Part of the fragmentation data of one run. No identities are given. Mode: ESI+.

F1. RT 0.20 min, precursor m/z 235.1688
> 60 %:
179.0334	217.0811
5–25 %:
103.8547	120.9556	126.0560	135.0919	139.0343	148.8375	153.1954	155.8139	165.1968	170.0877	177.0997	186.1498	188.9373	191.1858	193.0848	193.9753	208.0735	218.2141	222.8869
≤ 5 %:
187.8518

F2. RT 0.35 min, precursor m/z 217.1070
> 60 %:
173.0374	199.1242
25–60 %:
155.0124	158.0417
5–25 %:
111.0802	121.1055	129.1503	143.1376	156.0320	157.1407	176.8650	200.1141
≤ 5 %:
93.0325	159.1300

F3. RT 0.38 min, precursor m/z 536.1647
> 60 %:
281.0514	299.0614
25–60 %:
149.0449	415.0363
5–25 %:
119.0723	147.0656	154.9388	164.1091	199.1291	221.0842	223.0645	237.8212	241.0310	333.2031	341.0164	344.9763	359.0325	419.8729	465.1857	521.6581

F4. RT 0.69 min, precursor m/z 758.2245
> 60 %:
281.0133	503.1020
25–60 %:
429.1840
5–25 %:
221.0529	264.9418	299.1189	324.9943	341.0346	355.0521	415.0496	478.2391	587.7993	618.0312	714.6139
≤ 5 %:
356.3925	445.2809	740.4152

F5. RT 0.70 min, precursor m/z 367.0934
> 60 %:
309.0519	349.1951
25–60 %:
322.9052	340.1836
5–25 %:
105.1046	128.9245	163.1338	185.2196	191.1541	195.2327	213.1551	223.1200	229.9851	233.2258	261.2573	267.1251	278.8680	297.1573	306.8438	331.3604	335.1946	350.3795

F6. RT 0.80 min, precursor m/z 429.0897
> 60 %:
319.0159	341.0013
5–25 %:
208.9185	259.1736	269.2217	270.2292	311.2115	317.1643	330.9418	340.1887	343.8585	355.1671	358.9445	365.9419	367.8597	369.0530	388.8520	402.0043	410.9870	411.9136	420.6847
≤ 5 %:
223.0687

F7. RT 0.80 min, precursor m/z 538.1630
> 60 %:
521.2224
25–60 %:
505.2779
5–25 %:
274.1918	281.1481	282.2487	283.0497	301.3584	520.5866
≤ 5 %:
97.0471	299.3135	503.7615	522.3373

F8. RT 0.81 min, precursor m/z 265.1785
> 60 %:
247.2852
5–25 %:
97.1107	117.0970	125.0908	128.9547	133.1687	148.9374	161.0739	163.1346	165.1321	185.0981	191.2310	195.0935	201.0915	205.1171	207.2172	219.2024	220.0579	221.9012	224.0302	237.2705
≤ 5 %:
59.0454

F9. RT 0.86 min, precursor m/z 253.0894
> 60 %:
235.2700
25–60 %:
179.1595	195.1002	207.2634	211.1687	217.0876
5–25 %:
95.1149	99.1113	111.1410	113.0592	128.8798	133.0670	135.0624	137.0512	139.0264	140.9671	147.1518	151.1591	153.0550	169.0201	193.1009	225.1385

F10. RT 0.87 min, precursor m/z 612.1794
> 60 %:
355.1546	357.0553
25–60 %:
356.2993	594.5161	595.2341
5–25 %:
219.9346	221.1670	371.2648	373.1105	383.3086	383.9241	468.8663	471.9781	511.1349	548.9524	550.0480	568.0621	579.2841	593.3730	600.1315
≤ 5 %:
375.0646	503.2001

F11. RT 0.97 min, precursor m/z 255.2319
> 60 %:
237.2324
5–25 %:
177.0867	181.8163	185.1697	195.2321	203.0184	209.2496	219.2723	239.2030
≤ 5 %:
179.1668

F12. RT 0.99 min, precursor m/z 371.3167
> 60 %:
259.2277	355.1202
25–60 %:
129.0479	147.0047	241.2428
5–25 %:
268.2900	271.0992	275.1478	282.0361	312.1558	327.0828	328.0235	348.9605	353.2286	362.8923
≤ 5 %:
307.9324	330.3557	353.8488

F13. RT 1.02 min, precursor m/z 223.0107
> 60 %:
205.1370
25–60 %:
177.2039	187.1728
5–25 %:
103.0720	107.1108	113.0091	135.0488	143.1506	149.0020	163.1016	164.0043	165.0532	178.9296	181.0594	181.9237	195.1651	206.1065	207.1675	209.0534
≤ 5 %:
133.0871

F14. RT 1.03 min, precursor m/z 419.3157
> 60 %:
275.1699
25–60 %:
127.1107	198.9985	279.0317	293.2263	334.9081	359.1873	374.4037	377.9861	401.0499	402.0165
5–25 %:
122.9882	173.1763	211.1081	212.9981	233.2538	249.7518	276.0548	308.0349	340.2020	376.1800	385.1348

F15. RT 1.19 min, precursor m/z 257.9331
> 60 %:
257.9325
5–25 %:
171.9557	193.0984	254.7415

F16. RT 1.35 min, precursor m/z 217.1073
> 60 %:
217.1072
25–60 %:
155.0703	173.0810
5–25 %:
111.0439	199.0970

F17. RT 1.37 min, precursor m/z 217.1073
> 60 %:
155.0502	173.1226
25–60 %:
199.1257
5–25 %:
111.0267	129.0348	130.0159	157.0121	157.9385	175.9570

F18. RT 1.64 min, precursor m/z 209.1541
> 60 %:
191.1867
5–25 %:
100.0688	131.0792	151.8042	181.9077
≤ 5 %:
107.0621

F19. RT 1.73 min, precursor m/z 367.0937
> 60 %:
309.1277
25–60 %:
340.2066	349.3666
5–25 %:
307.0656	323.0908	342.0880
≤ 5 %:
141.0882	229.8833	285.0718

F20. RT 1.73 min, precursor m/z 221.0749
> 60 %:
221.0742
5–25 %:
124.9377
≤ 5 %:
128.9536	132.0038	148.1241	164.0394	171.9982

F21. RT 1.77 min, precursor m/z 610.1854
> 60 %:
355.0700
5–25 %:
122.9583	149.0452	221.0844	237.2068	239.0948	281.0522	339.2425	372.3951	400.9875	415.0357	458.0338	559.7468
≤ 5 %:
101.9134	109.1127

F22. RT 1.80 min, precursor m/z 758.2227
> 60 %:
281.0115	429.1972	503.1672
25–60 %:
741.4056
5–25 %:
248.9050	298.9971	341.0289	355.2410	359.0900	371.2046	415.1321	430.0494	736.8117

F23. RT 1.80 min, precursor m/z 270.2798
> 60 %:
252.0591	253.0764
25–60 %:
166.2053	210.1661
5–25 %:
79.0747	119.1561	142.1601	185.9590	206.1149	207.1536	211.9003

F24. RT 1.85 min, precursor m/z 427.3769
> 60 %:
269.2030
25–60 %:
287.2666	315.3610
5–25 %:
129.0092	185.0623	203.1197	297.3643	328.9612	409.0274	410.1527
≤ 5 %:
141.1678	367.2926	383.1896

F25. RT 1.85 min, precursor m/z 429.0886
> 60 %:
318.8907	340.9952
5–25 %:
208.9027	287.2229	342.2357	358.9674	371.0468	384.7354	393.8863	410.9815
≤ 5 %:
158.0759	320.1033	326.9897

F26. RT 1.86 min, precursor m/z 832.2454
> 60 %:
281.1462	355.1419	745.6317
25–60 %:
415.2083	429.1983	814.6647
5–25 %:
222.9218	267.0344	272.2490	285.0809	295.1215	469.2374	503.4309	518.4881	577.3192	588.4393	647.6737	746.8088	823.0037

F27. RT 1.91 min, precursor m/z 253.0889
> 60 %:
235.2332
5–25 %:
69.0405	111.1522	137.1069	139.1217	153.0805	175.0028	177.0077	189.1014	193.0456	197.1488	209.1949	225.1843
≤ 5 %:
109.0422	127.0990	156.9738	211.1172

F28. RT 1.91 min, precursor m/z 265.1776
> 60 %:
206.0642
25–60 %:
247.2138
5–25 %:
135.1161	151.1296	168.9280	183.2230	191.0755	207.0569	219.2690	221.9370	223.9622	229.1065	248.0628
≤ 5 %:
111.1309	125.0840

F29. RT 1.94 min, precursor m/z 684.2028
> 60 %:
429.0438
5–25 %:
341.0417	355.0798	559.5602	667.3351
≤ 5 %:
221.1771	611.3160

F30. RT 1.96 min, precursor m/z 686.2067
> 60 %:
431.1947
25–60 %:
356.9786	430.2372
5–25 %:
341.0759	343.0210	356.0687	359.1500	361.1656	429.2762	481.2843	588.9655	604.8470	623.0938	641.8400	650.2825	655.9283	667.9382	668.9902
≤ 5 %:
221.0143

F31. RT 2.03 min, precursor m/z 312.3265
> 60 %:
294.2804	295.2211
25–60 %:
211.1295	226.9117
5–25 %:
109.0808	127.9622	153.1410	177.1609	192.1463	200.1120	213.1896	233.0956	238.2354	246.2024	253.2096	254.1856	266.2841	267.1546	269.0196	269.8919	284.1358	312.3282

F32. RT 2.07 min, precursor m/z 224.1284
> 60 %:
206.2490
5–25 %:
60.0506	124.1309	125.1067	165.0583	166.8764	189.0472
≤ 5 %:
180.8566

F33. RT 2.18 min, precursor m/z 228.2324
> 60 %:
200.2133	211.0636
25–60 %:
147.1583	164.9362	170.0611	193.1844	212.0679
5–25 %:
101.9584	127.1493	128.1313	198.1201

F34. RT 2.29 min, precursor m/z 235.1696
> 60 %:
217.0768
25–60 %:
179.0641
5–25 %:
173.1046	175.0908	177.1231	180.1095	191.1029	206.7951	218.2055
≤ 5 %:
113.1058	120.9114	149.1470

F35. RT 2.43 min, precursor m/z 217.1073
> 60 %:
199.0746
25–60 %:
173.1593	176.0521
5–25 %:
121.0528	129.1451	189.2275

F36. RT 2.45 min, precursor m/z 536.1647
> 60 %:
281.0509	299.0617
25–60 %:
149.0447	415.0368
5–25 %:
95.1229	108.9170	115.9028	147.0654	148.1574	156.8540	171.0808	221.0846	247.9384	285.0984	313.9004	341.0198	344.9758	359.0291	360.0712	407.9721	423.1276	517.3584

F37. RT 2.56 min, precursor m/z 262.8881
> 60 %:
164.9205
25–60 %:
142.9386
5–25 %:
262.8884

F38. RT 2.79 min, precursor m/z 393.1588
> 60 %:
375.2956
25–60 %:
337.0667	376.1658
5–25 %:
155.0444	243.0576	281.0189	329.0939	335.2340	339.3781	347.2015	348.2490	349.2508	357.3740	361.3263	365.4243	385.1487
≤ 5 %:
169.0452	185.0130	290.1495	306.0178	319.1922	330.0963

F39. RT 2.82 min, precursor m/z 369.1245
> 60 %:
162.0386
25–60 %:
160.0428	219.0592	337.1031
5–25 %:
116.0329	116.0707	161.0464	176.0708	208.0969	217.0646	218.0679	222.0377	236.0529
≤ 5 %:
90.0547	202.0330	203.0816	220.0432	234.0584	319.0917

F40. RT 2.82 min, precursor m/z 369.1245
> 60 %:
161.9841
25–60 %:
160.0088
5–25 %:
161.0334	208.0898	337.1508
≤ 5 %:
210.1299	234.0954

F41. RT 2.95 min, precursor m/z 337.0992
> 60 %:
161.9980
25–60 %:
161.1565	176.0577	219.0331	319.2358
5–25 %:
160.0592	177.0926	178.1366	218.1461	222.0881	235.2448	263.2832	291.3119	302.1215

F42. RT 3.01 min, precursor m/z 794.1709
> 60 %:
429.1141
25–60 %:
608.6184	720.2825	777.1879
5–25 %:
350.1321	354.1296	427.9495	588.0770	606.7509	607.7086	609.6339	716.2913	717.3575	719.5644	731.5479	740.5410	749.6309	759.5033	763.6370	775.7633	780.5739	782.1495

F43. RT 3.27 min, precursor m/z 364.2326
> 60 %:
308.1397
25–60 %:
301.1183	307.1496	346.3401
5–25 %:
97.0609	98.9856	113.0694	114.9796	123.0359	155.1443	169.0975	251.1361	290.2371	319.3274	347.3494	355.7870
≤ 5 %:
125.1152	157.0222	165.0706	282.2971

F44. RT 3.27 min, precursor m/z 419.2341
> 60 %:
104.9921	186.9954
25–60 %:
363.1716
5–25 %:
123.0414	137.0572	172.9796	195.0989	197.0789	213.1104	254.9830	255.1192	268.9987	271.1512	307.1095
≤ 5 %:
181.0837	211.0949	251.0466	345.1891

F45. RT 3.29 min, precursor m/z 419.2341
> 60 %:
254.9508	268.9439
25–60 %:
363.1527
5–25 %:
337.0731	350.9879
≤ 5 %:
345.1668

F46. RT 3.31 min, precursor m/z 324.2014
> 60 %:
160.0345

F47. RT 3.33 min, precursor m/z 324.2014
> 60 %:
159.9744	193.0254
25–60 %:
242.0362	242.9958	251.1511	265.1151
5–25 %:
123.0327	137.0190	181.0469	183.0178	207.1064	209.1006	218.1575	236.1573	237.0539	247.1136	249.0707	250.1780	267.0053	280.1666	306.1930	307.3263

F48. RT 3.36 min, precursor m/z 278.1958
> 60 %:
191.1047	278.1987
25–60 %:
96.0913	221.1145	254.1438

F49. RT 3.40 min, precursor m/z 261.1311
> 60 %:
243.1938
25–60 %:
187.1554	233.1620
5–25 %:
93.0329	99.0011	148.0407	153.0841	184.1804	191.0114	201.0471	202.2451	203.1898	217.1282	225.1491	226.2098	230.0052	244.0055
≤ 5 %:
143.9821

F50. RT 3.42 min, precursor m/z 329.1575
> 60 %:
255.0725
25–60 %:
195.0774	197.0209	252.9121
5–25 %:
123.0041	136.9356	138.0262	181.0678	182.9677	250.9634	269.1544	284.1386	311.2473
≤ 5 %:
239.1436

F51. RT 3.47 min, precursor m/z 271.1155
> 60 %:
197.1368	253.2310
25–60 %:
235.2370	239.1411
5–25 %:
111.1149	113.0523	117.1002	122.9822	128.9080	130.1454	137.0038	139.0875	140.0817	146.9669	164.9540	169.1411	178.9565	181.0994	185.1895	214.1681	225.1706	229.1863

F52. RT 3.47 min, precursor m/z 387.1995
> 60 %:
128.9536
5–25 %:
181.0835	183.0617	195.0984	234.9173	248.0253	255.1196	306.8539	387.2025
≤ 5 %:
131.1423	142.9933	318.7365

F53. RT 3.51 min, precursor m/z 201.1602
> 60 %:
138.1495	156.1214
25–60 %:
173.2246	183.1734
5–25 %:
84.9531	102.0138	141.1451	160.1021

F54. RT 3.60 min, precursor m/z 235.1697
> 60 %:
217.1526
25–60 %:
179.1459
5–25 %:
113.0740	123.1200	128.9589	146.9541	193.1776	216.2594
≤ 5 %:
151.0923

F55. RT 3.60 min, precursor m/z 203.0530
> 60 %:
203.0528
≤ 5 %:
106.0743	128.9538	150.0406	162.0356	163.8682

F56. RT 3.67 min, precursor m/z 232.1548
> 60 %:
173.0945
25–60 %:
85.1179
5–25 %:
125.0136	174.1994	202.1859	205.2336	214.2584	215.1056	223.1604
≤ 5 %:
186.1738

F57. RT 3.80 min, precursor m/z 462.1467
> 60 %:
395.2298	445.1739
25–60 %:
171.0702
5–25 %:
219.0762	309.2650	409.1179	417.3594	427.3220	444.1792	452.9763	453.8969
≤ 5 %:
195.1171	217.0458	276.9315	295.0799

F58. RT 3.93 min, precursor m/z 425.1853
> 60 %:
367.2467	407.3965
25–60 %:
221.0375	293.2296	351.3333	408.4234
5–25 %:
163.1126	190.2026	196.9979	210.1488	237.0914	266.1993	267.0055	287.3347	294.0945	337.3244	362.2821	365.2719	366.1763	373.2876	379.1567	393.2961

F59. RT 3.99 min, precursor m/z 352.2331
> 60 %:
289.1542	334.1420
25–60 %:
97.0010	113.0247
5–25 %:
94.9790	99.0570	100.9847	111.0803	115.0942	123.0953	131.1386	179.0351	255.1740	278.2857
≤ 5 %:
93.1121	124.9896	137.0308	295.3235

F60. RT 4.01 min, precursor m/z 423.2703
> 60 %:
347.3365	405.3771	406.3069
25–60 %:
326.2555	363.4162	365.3495	377.3335	396.8781	414.3026	414.9639
5–25 %:
142.0662	171.1183	192.0715	239.1205	243.1752	273.2367	303.2782	324.3336	329.3939	341.2527	360.2656	366.3244

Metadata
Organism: Homo sapiens
Mass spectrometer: LTQ Orbitrap Velos
Method: lipidomics, positive mode
Time: 0 hours
Treatment: MERS-CoV delta16 mutant infection
Material: Calu-3 2B4 cells
Title: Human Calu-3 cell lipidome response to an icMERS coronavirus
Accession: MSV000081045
